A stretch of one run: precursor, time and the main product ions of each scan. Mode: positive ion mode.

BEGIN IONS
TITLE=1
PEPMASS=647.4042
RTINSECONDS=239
89.0582 59
133.0858 47
215.1320 100
216.1316 77
259.1530 67
303.1794 39
611.3582 28
629.3800 30
644.8715 26
647.4119 83
END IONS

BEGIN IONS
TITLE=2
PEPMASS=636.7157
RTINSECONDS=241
80.0466 24
87.9454 17
89.0589 66
133.0851 87
155.0989 46
177.1119 100
221.1437 31
243.1482 16
266.1684 19
583.3328 14
END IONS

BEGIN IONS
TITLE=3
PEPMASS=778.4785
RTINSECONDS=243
133.0870 10
177.1154 19
197.1184 9
215.1272 93
216.1322 11
259.1473 14
303.1751 23
347.2049 15
761.4574 14
778.4874 100
END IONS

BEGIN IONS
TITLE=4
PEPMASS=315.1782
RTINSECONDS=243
83.0855 7
139.1091 7
143.0852 6
166.0828 5
212.1920 7
215.1780 11
229.1350 7
263.1967 6
313.2363 8
315.1800 100
END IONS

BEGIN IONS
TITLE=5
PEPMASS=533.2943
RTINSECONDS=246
80.0555 22
89.0592 81
102.0703 32
124.0822 39
133.0857 82
155.0981 39
168.1072 27
177.1117 41
221.1349 26
533.2891 100
END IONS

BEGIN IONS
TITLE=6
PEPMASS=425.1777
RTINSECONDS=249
89.0591 14
133.0871 10
180.0803 8
207.0913 20
208.0968 10
302.0582 9
305.1414 17
365.1690 12
423.2507 9
425.1753 100
END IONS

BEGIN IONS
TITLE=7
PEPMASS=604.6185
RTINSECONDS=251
80.0542 33
89.0591 63
124.0800 35
133.0839 100
146.0936 19
177.1116 66
199.1164 18
199.1357 22
221.1389 35
243.1544 25
END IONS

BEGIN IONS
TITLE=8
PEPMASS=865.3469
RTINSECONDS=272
89.0584 12
237.0684 16
243.1412 8
333.0280 8
337.0840 8
341.0738 10
359.0948 9
489.0814 8
717.7910 9
865.3365 100
END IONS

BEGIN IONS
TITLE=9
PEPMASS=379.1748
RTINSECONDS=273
121.0999 5
159.1173 8
169.1234 6
239.1519 4
301.1710 4
319.1479 13
320.0617 5
361.1802 4
377.1422 9
379.1698 100
END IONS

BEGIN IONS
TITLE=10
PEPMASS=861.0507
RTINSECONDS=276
141.0685 10
237.0826 23
424.0273 39
442.0416 11
486.0309 100
487.0198 21
488.0220 17
504.0381 15
765.8964 11
861.0589 28
END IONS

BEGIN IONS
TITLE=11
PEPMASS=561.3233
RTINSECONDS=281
89.0599 25
124.0843 10
133.0912 16
177.1087 13
320.9860 12
321.2378 13
364.7401 13
541.3983 13
558.4229 13
561.3236 100
END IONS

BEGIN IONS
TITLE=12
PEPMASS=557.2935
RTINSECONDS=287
117.0897 13
175.1371 19
233.1546 12
255.1303 13
357.2106 12
541.3888 13
552.9590 12
553.9598 12
555.2847 12
557.2884 100
END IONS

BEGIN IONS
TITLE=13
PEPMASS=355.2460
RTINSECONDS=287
105.0673 6
121.1070 6
161.1287 7
220.1386 7
234.1688 7
271.0912 7
295.1478 7
338.3568 8
353.2414 7
355.2436 100
END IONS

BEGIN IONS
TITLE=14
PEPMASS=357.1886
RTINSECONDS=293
190.0853 3
205.0385 5
221.1493 3
240.0880 3
299.2261 4
313.1643 5
338.1847 4
355.1301 7
355.2538 14
357.1891 100
END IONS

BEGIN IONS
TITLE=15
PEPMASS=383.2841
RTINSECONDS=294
171.1378 100
172.1417 12
365.2525 9
END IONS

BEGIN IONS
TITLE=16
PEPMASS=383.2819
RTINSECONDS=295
171.1380 100
172.1406 12
365.2555 12
END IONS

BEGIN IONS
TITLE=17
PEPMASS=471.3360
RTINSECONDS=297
133.0858 4
171.1377 100
172.1410 12
453.3069 18
454.3078 7
END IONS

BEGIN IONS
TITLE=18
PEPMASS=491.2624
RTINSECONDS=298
97.1013 5
154.0211 4
171.1364 6
313.2308 4
343.1253 6
395.2417 6
477.2986 4
489.2666 100
491.2647 69
END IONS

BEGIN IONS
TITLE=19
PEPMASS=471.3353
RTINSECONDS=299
171.1380 100
172.1400 10
453.3054 18
454.3099 5
471.3351 4
END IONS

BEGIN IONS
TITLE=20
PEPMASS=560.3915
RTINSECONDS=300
89.0594 4
133.0852 6
171.1377 100
172.1414 12
541.3583 19
542.3616 6
558.3843 42
END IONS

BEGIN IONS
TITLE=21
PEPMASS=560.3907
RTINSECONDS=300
89.0596 6
133.0853 6
171.1378 100
172.1414 12
541.3582 20
542.3610 6
558.3849 44
END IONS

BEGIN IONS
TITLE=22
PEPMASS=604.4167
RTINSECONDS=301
89.0594 4
133.0856 7
171.1378 100
172.1417 11
585.3851 17
586.3871 6
602.4106 57
END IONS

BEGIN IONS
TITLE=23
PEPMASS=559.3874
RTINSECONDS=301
89.0595 5
133.0870 6
171.1377 100
172.1418 10
541.3577 22
542.3608 7
559.3845 13
END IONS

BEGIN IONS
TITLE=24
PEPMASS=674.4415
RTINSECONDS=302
89.0594 5
133.0856 8
171.1378 100
172.1423 11
177.1114 5
END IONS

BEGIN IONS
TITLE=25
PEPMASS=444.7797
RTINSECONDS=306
89.0589 5
127.1107 7
133.0832 8
166.0861 5
171.1381 100
172.1414 15
174.0723 5
221.1404 8
436.2769 5
436.7716 4
END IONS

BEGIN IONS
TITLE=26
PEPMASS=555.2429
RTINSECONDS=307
131.0852 9
133.0900 6
171.1421 12
173.1311 15
435.2018 9
493.2282 10
495.2183 21
496.2235 8
553.2615 35
555.2443 100
END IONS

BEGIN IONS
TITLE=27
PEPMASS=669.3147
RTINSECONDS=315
178.9322 9
267.1231 9
323.1745 8
357.1468 100
358.1508 29
359.1497 10
478.2772 9
665.3681 9
667.4108 11
669.3065 11
END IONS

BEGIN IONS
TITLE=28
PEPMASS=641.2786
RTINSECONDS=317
129.0678 10
133.0852 12
199.1498 15
259.1712 9
521.2397 12
581.2666 15
582.2704 9
639.3061 31
639.4238 9
641.2764 100
END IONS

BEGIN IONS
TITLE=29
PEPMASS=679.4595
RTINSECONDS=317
249.9995 2
335.1672 2
369.1516 2
405.1597 2
455.2389 2
676.4844 2
677.4169 3
677.5173 2
677.7444 2
679.4600 100
END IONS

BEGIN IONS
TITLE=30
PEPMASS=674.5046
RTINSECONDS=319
117.0917 25
120.0766 17
357.1403 33
357.1754 18
359.1545 32
393.2789 17
519.7811 15
624.6798 17
671.3521 18
674.5089 100
END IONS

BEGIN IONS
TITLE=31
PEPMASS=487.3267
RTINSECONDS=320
219.0482 12
233.1908 13
365.2328 12
381.0858 12
408.1202 15
413.2441 18
419.1684 12
421.1380 22
444.1524 14
487.3248 100
END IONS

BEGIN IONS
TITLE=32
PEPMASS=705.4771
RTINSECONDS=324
167.1096 7
207.1349 12
339.2728 5
357.1416 5
357.2787 100
358.2817 41
359.2884 7
371.1567 5
375.2881 12
703.4197 5
END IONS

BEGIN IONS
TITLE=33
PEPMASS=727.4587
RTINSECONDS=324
269.2139 9
413.2048 9
415.2795 100
416.2814 21
417.2941 8
433.2909 26
605.2872 9
667.2816 7
724.3247 11
725.3444 15
END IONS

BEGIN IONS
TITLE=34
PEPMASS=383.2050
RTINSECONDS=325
98.9799 7
115.0922 10
149.0699 7
207.0981 8
208.1022 10
260.0007 10
323.1811 18
365.2085 9
381.2250 8
383.2055 100
END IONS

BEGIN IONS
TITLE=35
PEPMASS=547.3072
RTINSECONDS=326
89.0578 9
145.0967 9
188.0653 6
286.1741 6
351.2197 6
427.2296 6
453.3375 6
481.0266 6
545.3354 9
547.3074 100
END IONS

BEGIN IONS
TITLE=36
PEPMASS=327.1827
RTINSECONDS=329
91.0534 6
93.0687 15
133.0945 6
162.0861 6
185.0273 13
207.1904 10
268.1167 11
321.1435 7
325.1587 11
327.1786 100
END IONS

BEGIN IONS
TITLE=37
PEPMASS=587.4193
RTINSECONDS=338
133.0856 5
199.1693 100
200.1725 12
569.3900 13
587.4195 13
END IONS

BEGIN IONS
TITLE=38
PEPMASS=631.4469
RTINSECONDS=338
89.0601 4
133.0856 6
199.1692 100
200.1734 14
613.4161 13
614.4197 5
631.4458 19
END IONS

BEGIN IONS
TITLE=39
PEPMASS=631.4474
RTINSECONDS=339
89.0595 5
133.0850 6
199.1690 100
200.1728 11
613.4150 11
614.4195 4
631.4455 17
END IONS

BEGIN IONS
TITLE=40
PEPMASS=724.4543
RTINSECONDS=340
199.1707 3
200.1735 2
551.3064 4
644.4922 3
645.5036 1
649.4457 1
724.4540 100
END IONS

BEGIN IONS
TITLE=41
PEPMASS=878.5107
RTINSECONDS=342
337.2271 5
477.8247 4
577.3048 4
776.5715 5
777.5768 5
781.5300 100
782.5328 48
783.5414 6
784.5460 6
803.5828 7
END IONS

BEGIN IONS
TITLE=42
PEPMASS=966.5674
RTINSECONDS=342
89.0588 6
864.6067 4
865.6171 4
866.6260 4
869.4990 5
869.5802 100
870.5861 39
871.5855 15
891.6237 8
END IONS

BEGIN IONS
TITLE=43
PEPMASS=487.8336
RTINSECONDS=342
89.0595 21
133.0829 38
177.1135 18
401.1771 20
419.1776 100
420.1843 19
437.1848 25
442.1907 26
446.2869 74
446.7912 50
END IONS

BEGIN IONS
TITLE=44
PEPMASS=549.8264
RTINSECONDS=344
89.0616 24
133.0840 33
221.1373 21
473.3421 19
499.3680 18
501.3310 18
509.8500 22
512.3289 46
512.8192 30
547.3452 100
END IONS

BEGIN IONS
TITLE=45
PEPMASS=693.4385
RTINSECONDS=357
80.0538 7
89.0584 6
213.1832 8
507.2682 8
635.3500 10
637.3187 8
644.4092 9
690.4451 15
691.4570 10
693.4416 100
END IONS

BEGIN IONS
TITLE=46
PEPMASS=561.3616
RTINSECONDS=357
89.0611 10
133.0849 8
177.1089 8
509.8451 5
510.3569 6
512.3252 41
512.8249 20
513.3285 5
558.3615 5
561.3613 100
END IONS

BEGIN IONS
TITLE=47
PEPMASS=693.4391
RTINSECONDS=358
133.0852 25
177.1138 14
397.2430 12
458.2556 11
637.3260 17
644.8984 17
689.4495 12
690.4488 26
691.4560 17
693.4409 100
END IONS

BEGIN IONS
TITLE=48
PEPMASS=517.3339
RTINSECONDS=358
81.0717 9
133.0849 26
221.1436 10
261.2224 10
457.3083 15
457.8182 8
468.2972 43
468.8052 29
469.3059 16
517.3333 100
END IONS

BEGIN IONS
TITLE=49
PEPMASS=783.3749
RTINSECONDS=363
87.0456 14
483.2813 13
601.3398 20
662.3516 15
721.3842 32
722.3640 13
779.5102 17
781.3948 66
781.5014 13
783.3786 100
END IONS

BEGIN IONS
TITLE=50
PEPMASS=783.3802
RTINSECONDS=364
161.1333 13
171.1392 13
541.3171 15
603.3309 14
661.3611 13
721.3787 18
723.3621 26
780.3907 17
781.3953 100
783.3867 67
END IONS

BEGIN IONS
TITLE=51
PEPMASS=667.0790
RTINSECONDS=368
89.0592 76
133.0857 100
165.0883 28
177.1128 68
221.1389 36
291.2332 31
407.2030 24
664.0994 26
665.4201 39
667.0767 96
END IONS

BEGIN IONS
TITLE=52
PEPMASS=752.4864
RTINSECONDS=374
133.0858 1
227.2012 2
551.3047 3
749.4517 3
749.9525 3
750.4578 2
752.4859 100
END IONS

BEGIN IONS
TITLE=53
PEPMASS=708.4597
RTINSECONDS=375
133.0855 1
507.2782 3
705.4241 2
705.9252 2
708.4595 100
END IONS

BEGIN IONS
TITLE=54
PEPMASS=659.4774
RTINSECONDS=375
89.0594 6
133.0857 6
227.2005 100
228.2036 15
641.4472 12
642.4484 4
659.4779 19
END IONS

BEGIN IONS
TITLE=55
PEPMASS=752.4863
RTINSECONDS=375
133.0849 2
177.1117 2
227.2009 3
228.2037 2
551.3035 3
749.4495 2
752.4858 100
END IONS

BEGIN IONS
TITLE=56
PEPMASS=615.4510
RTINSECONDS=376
89.0594 5
133.0857 6
227.2005 100
228.2040 16
597.4217 19
598.4250 7
615.4511 21
END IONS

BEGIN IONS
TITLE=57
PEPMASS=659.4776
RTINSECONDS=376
89.0593 5
133.0858 6
227.2008 100
228.2036 16
641.4471 11
642.4492 4
659.4776 19
END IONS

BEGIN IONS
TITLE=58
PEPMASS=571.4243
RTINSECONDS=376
133.0854 4
227.2007 100
228.2037 16
553.3950 14
554.3990 5
571.4243 9
END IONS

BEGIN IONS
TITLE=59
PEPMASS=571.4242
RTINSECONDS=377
133.0858 4
227.2005 100
228.2037 16
553.3951 21
554.3983 7
571.4244 13
END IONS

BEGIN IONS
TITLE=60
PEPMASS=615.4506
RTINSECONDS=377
89.0593 4
133.0856 5
227.2006 100
228.2040 16
597.4208 12
598.4250 4
615.4504 14
END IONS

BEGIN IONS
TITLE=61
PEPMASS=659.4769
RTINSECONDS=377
89.0593 6
133.0855 6
227.2006 100
228.2038 16
641.4483 11
659.4772 18
END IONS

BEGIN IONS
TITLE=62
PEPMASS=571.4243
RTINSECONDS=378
89.0592 4
133.0853 4
227.2005 100
228.2041 16
553.3947 15
554.3976 6
571.4251 10
END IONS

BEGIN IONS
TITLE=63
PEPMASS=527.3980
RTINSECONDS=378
227.2005 100
228.2041 16
509.3682 18
510.3718 5
527.3988 6
END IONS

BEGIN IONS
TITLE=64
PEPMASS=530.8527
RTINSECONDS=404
89.0582 13
133.0867 7
177.1144 6
221.1409 6
255.2326 100
256.2344 22
457.2791 8
522.3466 8
529.2972 56
530.8456 16
END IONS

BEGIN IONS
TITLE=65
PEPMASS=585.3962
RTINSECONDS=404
89.0598 4
175.1552 4
227.1997 13
228.2012 7
247.2034 4
255.2314 10
462.2934 4
582.3343 21
583.3346 9
585.3937 100
END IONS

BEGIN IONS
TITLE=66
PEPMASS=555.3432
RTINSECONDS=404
133.0873 7
177.1092 5
227.2008 100
228.2037 27
255.2329 26
256.2359 5
552.8737 6
553.3185 5
553.3639 6
555.3448 48
END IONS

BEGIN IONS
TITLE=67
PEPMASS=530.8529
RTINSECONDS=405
89.0601 13
133.0872 13
221.1305 5
255.2323 100
256.2328 14
522.3422 9
522.8397 4
529.2993 49
530.8460 15
END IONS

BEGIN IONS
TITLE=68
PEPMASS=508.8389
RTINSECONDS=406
89.0589 11
133.0856 14
166.0901 6
227.2005 96
228.2046 11
255.2316 100
256.2322 13
500.3346 7
507.2905 12
508.8456 6
END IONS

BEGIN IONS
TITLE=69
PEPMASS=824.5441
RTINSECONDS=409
255.2324 2
256.2378 2
595.3262 2
820.5903 2
824.5436 100
END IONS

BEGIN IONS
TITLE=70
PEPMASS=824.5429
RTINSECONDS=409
255.2319 2
256.2357 2
595.3295 2
820.5907 2
824.5428 100
END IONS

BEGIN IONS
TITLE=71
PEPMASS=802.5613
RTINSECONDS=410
89.0592 5
133.0856 10
177.1117 5
255.2317 100
256.2355 18
802.5635 9
END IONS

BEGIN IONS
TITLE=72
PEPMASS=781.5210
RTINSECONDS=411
779.5134 100
781.5207 10
END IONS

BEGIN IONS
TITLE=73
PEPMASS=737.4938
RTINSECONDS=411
735.4879 100
737.4944 11
END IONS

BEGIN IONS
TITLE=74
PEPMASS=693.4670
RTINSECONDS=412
691.4615 100
693.4672 10
END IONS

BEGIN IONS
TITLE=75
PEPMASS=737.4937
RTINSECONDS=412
735.4877 100
737.4936 10
END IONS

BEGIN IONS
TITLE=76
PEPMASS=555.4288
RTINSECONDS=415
255.2323 100
256.2353 17
537.4003 15
555.4306 6
END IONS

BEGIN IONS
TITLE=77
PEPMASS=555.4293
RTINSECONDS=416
255.2316 100
256.2353 18
537.3992 25
538.4038 7
555.4295 11
END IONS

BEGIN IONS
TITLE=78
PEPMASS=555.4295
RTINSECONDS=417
255.2319 100
256.2351 18
537.4000 18
538.4048 6
555.4310 8
END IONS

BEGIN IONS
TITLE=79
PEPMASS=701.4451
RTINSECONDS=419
89.0593 2
177.1105 1
199.1328 2
215.1278 3
227.1961 2
255.2371 1
547.3086 3
563.3107 2
698.4919 2
701.4454 100
END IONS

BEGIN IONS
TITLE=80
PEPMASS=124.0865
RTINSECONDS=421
83.0582 5
124.0865 100
END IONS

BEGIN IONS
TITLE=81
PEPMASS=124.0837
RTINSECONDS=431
81.0611 4
83.0583 5
108.8928 6
124.0874 100
END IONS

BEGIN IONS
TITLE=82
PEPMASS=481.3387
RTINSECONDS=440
80.0528 4
89.0591 22
95.0836 5
133.0858 35
134.0874 4
177.1110 14
221.1404 5
283.2640 100
284.2679 16
END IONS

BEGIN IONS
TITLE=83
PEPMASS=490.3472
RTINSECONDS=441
89.0583 9
97.0979 4
133.0846 5
177.1135 5
239.2423 5
255.2314 5
283.2636 100
284.2656 25
488.3009 12
488.8006 9
END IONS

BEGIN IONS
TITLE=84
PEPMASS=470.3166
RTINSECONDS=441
89.0612 6
133.0847 14
177.1099 5
221.1346 6
239.2345 6
283.2635 100
284.2708 16
285.2652 5
333.1956 7
470.3188 9
END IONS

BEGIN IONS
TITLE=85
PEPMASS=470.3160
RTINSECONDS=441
85.1010 5
109.1029 7
123.1122 5
133.0848 12
166.0870 6
188.1000 6
239.2358 9
283.2624 100
284.2674 28
470.3186 12
END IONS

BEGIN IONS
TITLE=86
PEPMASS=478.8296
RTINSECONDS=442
89.0594 13
133.0871 12
177.1099 5
283.2626 100
284.2648 18
470.3175 5
END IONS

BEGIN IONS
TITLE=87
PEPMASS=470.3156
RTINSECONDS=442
85.0996 6
89.0598 7
133.0844 7
283.2632 100
284.2642 14
470.3137 4
END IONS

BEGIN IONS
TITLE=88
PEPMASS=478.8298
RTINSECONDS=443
89.0577 17
133.0863 8
177.1120 8
232.1290 6
239.2345 7
283.2632 100
284.2685 22
285.2717 7
470.3171 10
471.3154 6
END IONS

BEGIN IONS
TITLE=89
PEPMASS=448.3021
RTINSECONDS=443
89.0576 6
98.9856 19
109.1027 7
188.1058 7
239.2408 11
256.2352 5
283.2625 100
284.2675 18
329.1453 6
433.0185 6
END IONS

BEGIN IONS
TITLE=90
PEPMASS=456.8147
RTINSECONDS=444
89.0574 27
95.0840 9
117.0935 7
133.0848 36
155.0977 12
177.1116 10
240.2307 8
261.1351 8
283.2639 100
284.2658 28
END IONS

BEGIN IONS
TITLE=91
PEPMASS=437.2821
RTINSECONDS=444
89.0586 12
97.0997 5
98.9838 30
133.0875 7
177.1151 9
283.2652 53
284.2661 24
309.1903 5
434.7787 6
437.2807 100
END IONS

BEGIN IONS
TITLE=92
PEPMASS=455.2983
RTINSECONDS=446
81.0699 9
116.9938 12
333.2735 22
366.0425 9
395.7350 12
404.2889 15
407.8393 11
411.1925 9
453.1746 12
455.2990 100
END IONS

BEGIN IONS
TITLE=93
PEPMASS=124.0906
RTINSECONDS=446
83.0647 100
END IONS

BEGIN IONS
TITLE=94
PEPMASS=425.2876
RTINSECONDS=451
101.0229 3
165.0883 3
167.0853 4
281.1712 3
283.2701 3
315.0647 3
327.2168 4
364.1401 6
423.1917 3
425.2869 100
END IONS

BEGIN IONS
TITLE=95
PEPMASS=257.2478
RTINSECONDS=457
89.0551 7
95.0848 6
103.0754 12
107.0833 7
127.8461 11
149.1286 6
162.8697 6
174.9582 7
201.1765 6
257.2494 100
END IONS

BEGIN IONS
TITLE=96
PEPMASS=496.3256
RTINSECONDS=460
87.0428 14
89.0584 35
133.0832 36
166.0891 18
177.1112 16
233.1618 11
283.2645 18
373.2148 12
485.3409 19
496.3288 100
END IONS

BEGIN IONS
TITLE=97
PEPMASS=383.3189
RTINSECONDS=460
81.0729 11
82.0707 8
88.0460 11
97.0693 9
111.0830 8
121.1006 8
137.1288 9
303.3078 12
309.1536 11
338.3428 100
END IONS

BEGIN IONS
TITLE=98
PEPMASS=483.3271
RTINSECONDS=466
135.1174 6
149.0323 6
213.0743 6
234.1709 8
246.0346 7
262.2646 7
463.6742 6
480.5525 6
481.3515 100
483.3306 63
END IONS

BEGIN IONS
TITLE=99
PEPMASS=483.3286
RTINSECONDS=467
85.1008 10
199.1835 10
219.0841 7
267.1015 8
297.9302 9
433.1633 6
480.3380 8
480.4559 8
481.3487 100
483.3269 43
END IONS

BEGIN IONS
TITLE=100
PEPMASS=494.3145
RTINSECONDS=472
89.0586 21
95.0844 6
133.0851 17
171.1362 11
177.1149 7
297.2793 5
298.2819 13
311.2943 100
312.2992 24
494.3141 20
END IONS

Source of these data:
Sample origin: Homo sapiens
Acquired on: maXis
Study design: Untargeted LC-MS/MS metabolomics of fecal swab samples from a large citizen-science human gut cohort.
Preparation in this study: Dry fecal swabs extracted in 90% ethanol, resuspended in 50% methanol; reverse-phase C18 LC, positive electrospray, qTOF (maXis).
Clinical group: healthy
Extract: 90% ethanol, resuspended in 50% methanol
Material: feces
Title: AmericanGut3K dataset
Accession: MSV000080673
